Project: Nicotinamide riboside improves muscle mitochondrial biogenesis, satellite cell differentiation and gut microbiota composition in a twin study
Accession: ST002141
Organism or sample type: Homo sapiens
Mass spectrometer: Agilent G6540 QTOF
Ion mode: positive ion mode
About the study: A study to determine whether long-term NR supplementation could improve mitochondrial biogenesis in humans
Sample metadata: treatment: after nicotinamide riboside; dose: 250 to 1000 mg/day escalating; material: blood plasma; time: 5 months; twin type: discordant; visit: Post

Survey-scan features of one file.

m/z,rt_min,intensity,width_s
1194.817,0.42,5.1e3,2
515.414,0.43,1.2e6,2
532.440,0.43,1.2e6,2
663.455,0.43,9.7e5,2
537.395,0.43,5.7e4,2
604.461,0.43,5.6e4,2
553.369,0.43,2.6e4,3
329.215,0.43,2.0e4,2
621.311,0.43,2.0e4,2
647.459,0.43,1.6e4,3
707.491,0.43,1.4e4,2
499.436,0.43,1.1e4,2
750.406,0.43,1.1e4,2
607.390,0.43,9.8e3,2
721.506,0.43,6.9e3,2
752.407,0.43,5.7e3,2
546.453,0.43,5.5e3,2
801.552,0.43,4.1e3,2
587.436,0.43,3.8e3,3
347.226,0.43,3.0e3,2
431.179,0.44,5.0e4,2
531.408,0.44,3.4e4,2
430.379,0.44,3.0e4,3
429.373,0.44,2.6e4,2
637.306,0.44,2.1e4,2
654.332,0.44,2.1e4,2
439.203,0.44,1.4e4,2
383.141,0.44,1.3e4,2
473.318,0.44,1.2e4,3
419.316,0.44,1.1e4,2
566.411,0.44,1.1e4,2
550.416,0.44,9.4e3,2
549.409,0.44,8.5e3,2
565.405,0.44,7.2e3,2
567.418,0.44,7.1e3,3
571.450,0.44,6.4e3,3
338.343,0.45,7.1e5,2
226.180,0.45,4.5e4,3
228.196,0.45,4.4e4,3
551.425,0.45,4.1e4,2
675.677,0.45,3.6e4,2
714.370,0.45,2.4e4,2
742.401,0.45,2.0e4,2
244.191,0.45,1.9e4,2
369.352,0.45,1.3e4,2
728.385,0.45,8.5e3,2
366.373,0.45,7.6e3,3
208.170,0.45,7.6e3,2
399.251,0.45,6.3e3,3
694.331,0.45,5.4e3,2
530.312,0.45,4.8e3,2
198.185,0.45,4.6e3,2
445.369,0.45,3.9e3,4
896.297,0.45,3.6e3,2
756.412,0.45,3.4e3,2
754.403,0.45,3.3e3,2
568.297,0.46,2.5e6,2
585.272,0.46,6.6e5,2
640.318,0.46,1.4e5,2
816.423,0.46,7.4e4,2
281.248,0.46,7.4e4,2
577.483,0.46,6.8e4,2
584.263,0.46,6.6e4,3
312.159,0.46,6.4e4,2
392.192,0.46,6.4e4,2
622.308,0.46,4.5e4,3
299.140,0.46,4.3e4,2
579.497,0.46,3.4e4,2
299.258,0.46,3.3e4,2
595.493,0.46,3.0e4,2
177.054,0.46,3.0e4,2
575.466,0.46,2.6e4,2
279.232,0.46,2.3e4,2
336.326,0.46,2.2e4,2
223.097,0.46,2.1e4,2
595.307,0.46,1.7e4,2
619.492,0.46,1.4e4,3
436.218,0.46,1.4e4,2
597.506,0.46,1.2e4,2
352.321,0.46,1.0e4,2
149.023,0.46,1.0e4,2
464.213,0.46,1.0e4,2
573.251,0.46,9.8e3,2
593.478,0.46,9.6e3,2
641.546,0.46,9.2e3,2
581.240,0.46,8.1e3,2
557.455,0.46,7.7e3,2
573.454,0.46,7.5e3,2
635.465,0.46,7.3e3,3
524.272,0.46,7.2e3,2
354.336,0.46,6.9e3,2
386.217,0.46,6.8e3,2
888.445,0.46,6.1e3,2
450.234,0.46,6.0e3,2
583.257,0.46,5.9e3,2
591.462,0.46,5.7e3,2
99.044,0.46,5.5e3,2
430.244,0.46,5.5e3,2
551.270,0.46,5.3e3,2
712.339,0.46,4.7e3,2
263.237,0.46,4.5e3,3
401.267,0.46,4.5e3,2
334.309,0.46,4.0e3,3
405.372,0.46,3.8e3,2
549.449,0.46,3.5e3,2
342.192,0.46,3.0e3,2
870.432,0.46,2.9e3,2
397.237,0.46,2.7e3,2
315.253,0.46,2.3e3,2
286.144,0.47,2.2e5,2
320.171,0.47,8.8e4,2
521.420,0.47,1.4e4,2
284.128,0.47,1.2e4,4
295.227,0.47,9.2e3,3
468.389,0.47,9.1e3,3
424.363,0.47,9.0e3,3
297.243,0.47,8.0e3,4
380.337,0.47,7.2e3,3
617.475,0.47,6.6e3,3
556.297,0.47,6.4e3,2
288.156,0.47,6.0e3,2
496.276,0.47,5.7e3,2
639.529,0.47,4.9e3,3
469.391,0.47,4.8e3,3
326.306,0.47,4.7e3,2
523.434,0.47,4.7e3,3
724.223,0.47,3.6e3,2
541.294,0.47,3.5e3,2
313.238,0.47,3.3e3,2
633.451,0.47,3.3e3,3
540.301,0.47,3.2e3,2
277.216,0.47,3.2e3,2
573.334,0.47,3.0e3,3
341.212,0.47,2.6e3,2
417.231,0.47,2.5e3,4
541.450,0.47,2.3e3,4
302.139,0.48,1.6e4,2
183.079,0.48,1.6e4,2
324.202,0.48,9.9e3,2
415.212,0.48,9.1e3,2
315.134,0.48,8.4e3,4
512.416,0.48,7.3e3,2
432.238,0.48,5.9e3,2
698.359,0.48,5.3e3,2
556.442,0.48,5.0e3,4
158.154,0.48,4.6e3,13
672.379,0.48,4.1e3,2
315.194,0.48,4.1e3,2
225.187,0.48,2.6e3,3
387.194,0.49,4.3e4,2
431.316,0.49,1.8e4,2
207.160,0.49,1.8e4,2
200.165,0.49,1.5e4,2
109.101,0.49,7.3e3,2
804.458,0.49,3.9e3,2
636.357,0.49,3.4e3,3
600.467,0.49,3.0e3,6
182.058,0.50,1.9e4,2
338.182,0.50,9.7e3,2
447.311,0.50,6.3e3,2
406.208,0.50,4.9e3,2
514.286,0.51,8.7e4,2
655.317,0.51,1.4e4,2
165.032,0.51,1.1e4,2
201.055,0.51,8.6e3,5
470.260,0.51,4.2e3,2
322.185,0.51,3.0e3,2
536.271,0.51,2.7e3,3
380.117,0.51,2.5e3,2
316.119,0.52,7.3e4,2
266.160,0.52,3.7e4,2
249.134,0.52,3.4e4,2
140.107,0.52,7.9e3,2
547.221,0.52,4.3e3,2
342.246,0.53,4.4e3,3
153.128,0.53,4.3e3,2
354.101,0.53,4.2e3,2
473.327,0.53,3.9e3,2
301.119,0.53,3.9e3,4
512.271,0.53,3.3e3,6
433.331,0.53,3.0e3,6
111.117,0.53,2.7e3,3
318.134,0.54,2.1e4,2
357.279,0.54,1.5e4,2
410.327,0.54,1.4e4,2
396.224,0.54,5.8e3,2
211.144,0.54,4.6e3,3
441.315,0.54,3.6e3,3
363.217,0.55,1.8e4,2
289.118,0.55,5.5e3,2
307.202,0.55,2.7e3,2
198.053,0.56,5.6e4,2
181.026,0.56,3.5e4,2
156.102,0.56,1.1e4,2
225.064,0.56,9.1e3,2
169.133,0.56,5.1e3,2
370.207,0.56,5.1e3,2
197.129,0.56,3.9e3,2
359.221,0.56,2.8e3,2
442.227,0.57,2.9e4,2
327.232,0.57,2.6e4,2
595.349,0.57,6.6e3,2
593.333,0.57,3.6e3,2
463.155,0.57,3.0e3,2
442.162,0.58,5.7e3,2
597.364,0.58,5.0e3,2
208.098,0.58,3.6e3,2
478.198,0.58,3.1e3,2
114.092,0.59,2.2e6,2
227.176,0.59,2.2e5,2
79.055,0.59,5.3e3,2
96.081,0.59,4.7e3,2
69.070,0.59,3.3e3,2
583.256,0.60,1.9e4,2
155.118,0.60,6.3e3,3
210.222,0.60,6.2e3,2
290.103,0.60,3.8e3,2
158.118,0.61,2.0e4,3
349.140,0.61,4.3e3,2
140.107,0.61,3.2e3,4
333.145,0.62,1.4e4,4
284.171,0.62,1.3e4,2
267.145,0.62,8.6e3,2
177.103,0.63,6.8e5,2
460.275,0.63,1.5e4,2
665.246,0.64,2.4e4,4
584.262,0.64,1.6e4,4
166.159,0.64,1.0e4,2
156.102,0.64,1.0e4,2
144.102,0.64,7.2e3,2
141.102,0.64,5.4e3,2
586.273,0.64,4.7e3,4
874.668,0.65,1.2e4,2
876.683,0.65,1.1e4,2
872.653,0.65,7.5e3,2
878.699,0.65,6.6e3,2
184.206,0.65,4.1e3,4
181.072,0.65,2.8e3,3
870.636,0.65,2.7e3,2
902.699,0.65,2.5e3,2
900.685,0.65,2.5e3,2
792.593,0.66,3.2e5,2
818.608,0.66,1.9e5,2
790.578,0.66,1.1e5,2
816.592,0.66,4.7e4,2
848.652,0.66,2.4e4,2
854.571,0.66,2.3e4,2
850.668,0.66,2.2e4,2
846.637,0.66,2.0e4,2
856.585,0.66,2.0e4,2
824.646,0.66,1.9e4,4
860.617,0.66,1.5e4,2
858.600,0.66,1.4e4,2
862.632,0.66,1.2e4,2
228.233,0.66,9.0e3,3
844.621,0.66,8.6e3,2
842.605,0.66,3.2e3,2
834.604,0.67,6.8e5,2
794.608,0.67,6.7e5,2
766.578,0.67,4.2e5,2
832.588,0.67,3.1e5,2
768.591,0.67,2.9e5,2
130.159,0.67,6.2e4,2
830.571,0.67,5.9e4,2
764.561,0.67,3.8e4,2
1585.182,0.67,2.9e3,3
806.571,0.68,2.2e6,2
808.586,0.68,1.6e6,2
810.602,0.68,1.4e6,2
1590.149,0.68,1.3e5,2
804.556,0.68,4.9e4,2
1576.169,0.68,2.7e4,2
1550.152,0.68,1.7e4,2
782.571,0.69,2.8e6,2
784.585,0.69,2.0e6,3
786.601,0.69,1.5e6,3
780.556,0.69,4.8e5,2
1567.151,0.69,1.4e5,2
1564.133,0.69,1.2e5,2
742.575,0.69,7.3e4,2
1563.121,0.69,2.1e4,2
426.358,0.69,2.0e4,3
1526.142,0.69,9.1e3,2
779.543,0.69,7.4e3,2
1524.136,0.69,5.8e3,2
1582.175,0.69,4.1e3,3
716.559,0.69,3.6e3,3
740.558,0.69,3.5e3,2
1559.171,0.69,3.1e3,3
758.571,0.70,6.1e6,3
756.556,0.70,3.4e5,2
1516.137,0.70,3.2e5,2
1542.148,0.70,2.2e5,2
1540.133,0.70,1.5e5,2
1514.117,0.70,3.6e4,2
1539.120,0.70,2.7e4,2
184.074,0.70,2.7e4,4
754.539,0.70,2.3e4,2
1530.152,0.70,1.2e4,3
1556.164,0.70,7.9e3,3
718.571,0.70,7.1e3,4
1503.134,0.70,7.0e3,2
125.000,0.70,5.2e3,3
1513.109,0.70,4.5e3,3
1533.164,0.70,4.4e3,2
1500.130,0.70,3.7e3,2
732.556,0.71,2.0e5,2
730.540,0.71,9.4e4,2
195.123,0.71,3.1e4,3
706.540,0.71,2.7e4,2
388.255,0.71,2.7e4,2
344.229,0.71,2.3e4,2
1490.118,0.71,2.1e4,2
432.281,0.71,1.6e4,2
400.343,0.71,1.4e4,2
704.524,0.71,1.1e4,2
1488.105,0.71,1.0e4,2
300.202,0.71,1.0e4,2
476.307,0.71,9.8e3,2
398.327,0.71,6.8e3,2
123.055,0.71,6.0e3,3
239.150,0.71,4.6e3,3
212.149,0.71,3.9e3,5
283.176,0.71,3.5e3,3
520.335,0.71,3.0e3,4
396.312,0.71,2.7e3,2
721.560,0.71,2.7e3,2
327.202,0.71,2.5e3,2
370.296,0.72,5.3e4,2
185.129,0.72,4.2e4,2
750.545,0.72,2.2e4,3
372.311,0.72,1.2e4,2
752.556,0.72,9.7e3,2
678.509,0.72,8.2e3,2
1508.109,0.72,4.8e3,2
416.316,0.72,4.4e3,2
168.123,0.72,3.3e3,2
394.296,0.72,3.0e3,2
1535.131,0.72,2.5e3,2
126.091,0.72,2.5e3,2
570.310,0.73,3.2e4,2
585.272,0.73,3.0e4,2
184.170,0.73,2.5e4,2
368.280,0.73,1.9e4,3
724.529,0.73,1.5e4,2
114.091,0.73,1.0e4,7
151.096,0.73,7.6e3,2
1342.836,0.73,5.9e3,2
128.107,0.73,3.7e3,2
392.280,0.73,3.3e3,2
722.514,0.73,3.1e3,2
356.280,0.74,7.3e3,3
177.103,0.74,5.3e3,7
142.159,0.74,4.5e3,2
136.112,0.74,3.3e3,26
163.087,0.74,3.0e3,2
344.280,0.75,2.9e4,2
764.524,0.75,1.4e4,2
767.571,0.75,6.0e3,4
342.264,0.76,3.9e4,3
774.577,0.76,1.3e4,4
740.523,0.76,8.8e3,3
366.264,0.76,3.8e3,4
193.098,0.77,8.2e4,3
138.127,0.77,5.2e3,3
330.263,0.78,3.3e3,4
340.251,0.79,3.8e3,4
125.107,0.79,2.5e3,7
338.342,0.80,1.1e4,35
438.379,0.80,4.6e3,155
716.525,0.80,3.5e3,2
316.249,0.82,1.1e5,4
328.249,0.82,2.1e4,4
153.066,0.83,2.8e5,4
140.144,0.83,1.9e4,4
146.081,0.83,3.1e3,3
339.345,0.83,2.9e3,34
136.039,0.84,2.1e4,3
198.128,0.84,3.1e3,37
174.149,0.85,5.0e4,2
284.171,0.85,1.5e4,3
267.144,0.85,9.2e3,2
338.233,0.85,3.3e3,4
314.233,0.86,4.4e4,4
183.113,0.86,4.7e3,2
190.144,0.86,3.8e3,3
158.154,0.86,3.2e3,18
228.196,0.87,3.2e3,18
124.112,0.87,3.2e3,4
184.170,0.88,9.9e4,3
601.266,0.88,8.0e3,4
284.295,0.88,3.1e3,19
96.044,0.89,4.3e3,2
442.353,0.89,3.2e3,4
103.955,0.89,2.7e3,15
312.217,0.91,9.1e3,3
811.669,0.92,5.1e4,5
813.682,0.92,2.0e4,6
156.138,0.92,5.5e3,4
492.343,0.92,4.3e3,3
